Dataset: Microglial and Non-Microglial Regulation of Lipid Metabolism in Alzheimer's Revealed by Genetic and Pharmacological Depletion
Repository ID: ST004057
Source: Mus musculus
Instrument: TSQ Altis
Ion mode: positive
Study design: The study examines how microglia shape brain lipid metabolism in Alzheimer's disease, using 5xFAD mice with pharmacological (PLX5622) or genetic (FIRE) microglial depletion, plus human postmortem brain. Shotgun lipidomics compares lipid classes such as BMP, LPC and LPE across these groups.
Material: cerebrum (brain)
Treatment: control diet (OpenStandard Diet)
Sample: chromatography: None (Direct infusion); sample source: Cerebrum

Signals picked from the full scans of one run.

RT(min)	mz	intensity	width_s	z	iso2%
0.07	672.8	3.3e5	11	-	-
0.08	892.3	2.6e5	10	-	-
0.12	675.4	1.0e6	4	-	-
0.12	945.0	6.8e5	4	1	-
0.12	749.9	2.9e5	10	-	-
0.12	978.5	2.3e5	29	-	-
0.13	889.8	2.9e5	14	-	-
0.13	902.2	2.6e5	16	-	-
0.13	923.3	2.4e5	4	-	-
0.13	956.6	2.3e5	10	-	-
0.15	583.4	9.4e5	53	-	-
0.15	864.7	2.7e5	11	-	-
0.17	940.8	3.0e5	6	-	-
0.17	968.3	2.4e5	43	-	-
0.17	989.4	2.2e5	9	-	-
0.18	990.8	3.1e5	8	-	-
0.18	678.5	2.3e5	299	-	-
0.20	894.5	3.3e5	13	-	-
0.22	871.2	3.4e5	11	-	-
0.22	951.5	2.5e5	28	-	-
0.22	977.9	2.3e5	15	-	-
0.23	691.5	1.1e6	4	-	-
0.23	824.1	2.7e5	13	-	-
0.23	922.9	2.3e5	11	-	-
0.25	704.1	3.4e5	6	-	-
0.25	821.4	3.1e5	6	-	-
0.25	859.9	2.4e5	13	-	-
0.25	585.7	2.3e5	6	-	-
0.25	676.2	2.3e5	10	-	-
0.27	924.8	3.5e5	11	-	-
0.27	891.1	2.2e5	7	-	-
0.28	746.4	4.8e5	12	-	-
0.28	939.8	4.4e5	4	-	-
0.28	747.3	4.3e5	13	-	-
0.28	941.3	2.7e5	15	1	-
0.28	620.4	2.5e5	16	-	-
0.32	594.3	5.4e5	5	-	-
0.32	912.9	3.5e5	25	-	-
0.33	607.0	3.2e5	10	-	-
0.33	847.8	2.6e5	5	-	-
0.35	899.1	2.7e5	15	-	-
0.37	826.6	4.4e5	289	-	-
0.37	847.1	2.5e5	13	-	-
0.37	975.1	2.4e5	34	-	-
0.37	727.9	2.3e5	26	-	-
0.38	833.7	1.8e6	4	-	-
0.38	561.5	3.6e5	51	-	-
0.38	702.4	3.3e5	15	-	-
0.38	885.5	3.0e5	10	-	-
0.38	989.0	2.3e5	35	-	-
0.40	889.2	5.5e5	4	1	-
0.40	748.2	3.7e5	26	-	-
0.40	965.5	2.9e5	26	-	-
0.40	844.2	2.9e5	10	-	-
0.40	880.5	2.6e5	13	-	-
0.40	931.1	2.3e5	8	-	-
0.40	924.3	2.3e5	32	-	-
0.42	874.2	2.7e5	23	-	-
0.42	531.1	2.6e5	6	-	-
0.42	925.4	2.6e5	19	-	-
0.42	993.2	2.5e5	22	-	-
0.43	983.1	2.6e5	23	-	-
0.43	956.4	2.5e5	35	-	-
0.43	904.8	2.5e5	15	-	-
0.43	955.3	2.4e5	15	-	-
0.43	649.7	2.3e5	19	-	-
0.43	979.8	2.3e5	29	-	-
0.45	553.4	1.2e6	4	-	-
0.45	854.0	3.4e5	12	-	-
0.45	933.6	3.0e5	286	-	-
0.45	852.8	2.5e5	10	-	-
0.45	587.8	2.3e5	18	-	-
0.47	673.5	4.2e5	30	-	-
0.47	971.5	3.4e5	40	-	-
0.47	830.0	3.2e5	10	-	-
0.47	970.7	3.0e5	287	-	-
0.47	579.5	2.8e5	18	-	-
0.47	941.4	2.5e5	12	-	-
0.47	990.8	2.4e5	31	-	-
0.48	940.8	2.9e5	287	-	-
0.48	995.1	2.6e5	10	-	-
0.48	960.0	2.5e5	25	-	-
0.48	861.3	2.4e5	21	-	-
0.50	749.9	3.5e5	9	-	-
0.50	869.3	3.2e5	11	-	-
0.50	890.6	2.5e5	19	-	-
0.50	962.0	2.3e5	4	-	-
0.50	930.5	2.3e5	32	-	-
0.52	630.5	1.2e6	6	-	-
0.52	927.5	5.3e5	5	-	-
0.52	825.7	4.5e5	14	-	-
0.52	703.7	3.0e5	6	-	-
0.52	916.1	2.8e5	11	-	-
0.52	920.4	2.6e5	12	-	-
0.52	906.3	2.5e5	23	-	-
0.53	967.0	4.1e5	25	-	-
0.53	960.9	2.2e5	13	-	-
0.55	651.3	8.7e5	4	1	-
0.55	582.5	3.6e5	18	-	-
0.55	685.7	2.9e5	28	-	-
0.55	910.0	2.7e5	7	-	-
0.57	857.7	5.1e5	33	-	-
0.57	713.8	2.9e5	15	-	-
0.57	867.2	2.7e5	15	-	-
0.57	939.0	2.6e5	20	-	-
0.58	845.6	9.6e5	4	-	-
0.58	532.3	2.6e5	32	-	-
0.58	887.0	2.6e5	5	-	-
0.58	973.9	2.5e5	277	-	-
0.58	907.8	2.2e5	16	-	-
0.60	896.6	2.6e5	7	-	-
0.60	961.7	2.5e5	18	-	-
0.60	879.1	2.4e5	33	-	-
0.62	599.3	4.9e5	18	-	-
0.62	650.4	4.4e5	10	-	-
0.62	898.9	3.2e5	13	-	-
0.62	561.0	3.1e5	12	-	-
0.62	862.7	2.8e5	17	-	-
0.62	965.9	2.7e5	280	-	-
0.62	857.3	2.7e5	8	1	-
0.62	824.9	2.7e5	9	-	-
0.63	687.5	4.5e5	11	-	-
0.63	636.4	4.4e5	8	-	-
0.63	635.6	3.8e5	4	-	-
0.63	885.1	3.1e5	10	-	-
0.65	986.2	4.7e5	7	1	-
0.65	675.9	2.6e5	16	-	-
0.65	980.2	2.3e5	26	-	-
0.65	880.1	2.3e5	19	-	-
0.67	670.5	5.2e5	12	-	-
0.67	855.6	4.8e5	24	-	-
0.67	996.4	3.9e5	8	-	-
0.67	998.9	2.5e5	27	-	-
0.68	663.4	2.7e5	22	-	-
0.68	924.6	2.6e5	286	-	-
0.68	884.4	2.5e5	8	-	-
0.68	515.4	2.4e5	22	-	-
0.70	827.6	1.3e6	4	1	-
0.70	908.4	4.0e5	6	-	-
0.70	994.5	3.9e5	4	1	-
0.70	825.3	3.4e5	17	-	-
0.70	982.1	2.7e5	22	1	-
0.70	934.2	2.7e5	30	-	-
0.70	918.1	2.5e5	271	-	-
0.70	894.7	2.5e5	328	-	-
0.70	957.4	2.5e5	13	-	-
0.70	963.6	2.4e5	29	-	-
0.72	952.8	2.8e5	22	-	-
0.73	937.7	6.8e5	6	-	-
0.73	674.5	4.2e5	13	-	-
0.73	720.4	2.7e5	11	-	-
0.73	690.9	2.4e5	6	-	-
0.73	872.3	2.4e5	32	-	-
0.75	997.9	3.9e5	21	-	-
0.77	589.6	4.5e5	8	-	-
0.77	579.3	4.0e5	44	-	-
0.77	531.6	3.1e5	13	-	-
0.77	846.0	2.4e5	10	-	-
0.78	527.2	6.5e5	5	-	-
0.78	657.7	3.7e5	13	-	-
0.78	621.2	3.2e5	17	-	-
0.78	651.2	2.7e5	269	-	-
0.78	949.9	2.2e5	14	-	-
0.80	945.7	3.4e5	13	-	-
0.80	955.7	2.6e5	37	-	-
0.80	976.9	2.3e5	9	-	-
0.82	851.0	3.1e5	10	-	-
0.82	635.1	2.9e5	257	-	-
0.82	892.3	2.9e5	16	-	-
0.82	864.6	2.8e5	17	-	-
0.82	887.4	2.7e5	17	-	-
0.82	898.2	2.4e5	262	-	-
0.82	986.9	2.4e5	257	-	-
0.83	749.7	3.6e5	18	-	-
0.83	895.9	2.8e5	4	-	-
0.83	883.3	2.5e5	8	-	-
0.83	998.4	2.5e5	11	-	-
0.83	591.5	2.4e5	28	-	-
0.85	975.8	5.6e5	7	-	-
0.85	974.8	4.6e5	12	-	-
0.85	920.6	3.2e5	283	-	-
0.85	881.5	2.7e5	266	-	-
0.85	987.8	2.5e5	302	-	-
0.85	862.2	2.4e5	259	-	-
0.85	969.4	2.4e5	264	-	-
0.85	926.2	2.3e5	279	-	-
0.87	899.9	4.2e5	8	-	-
0.87	948.6	3.6e5	11	-	-
0.87	876.0	2.8e5	259	-	-
0.87	910.7	2.6e5	294	-	-
0.89	652.6	6.3e5	8	-	-
0.89	703.7	2.7e5	255	-	-
0.89	922.0	2.6e5	9	1	-
0.89	981.7	2.5e5	255	-	-
0.89	941.3	2.4e5	7	-	-
0.90	905.9	4.7e5	10	-	-
0.90	905.0	4.1e5	256	-	-
0.90	888.3	2.9e5	6	-	-
0.90	528.4	2.9e5	8	-	-
0.90	877.0	2.7e5	13	1	-
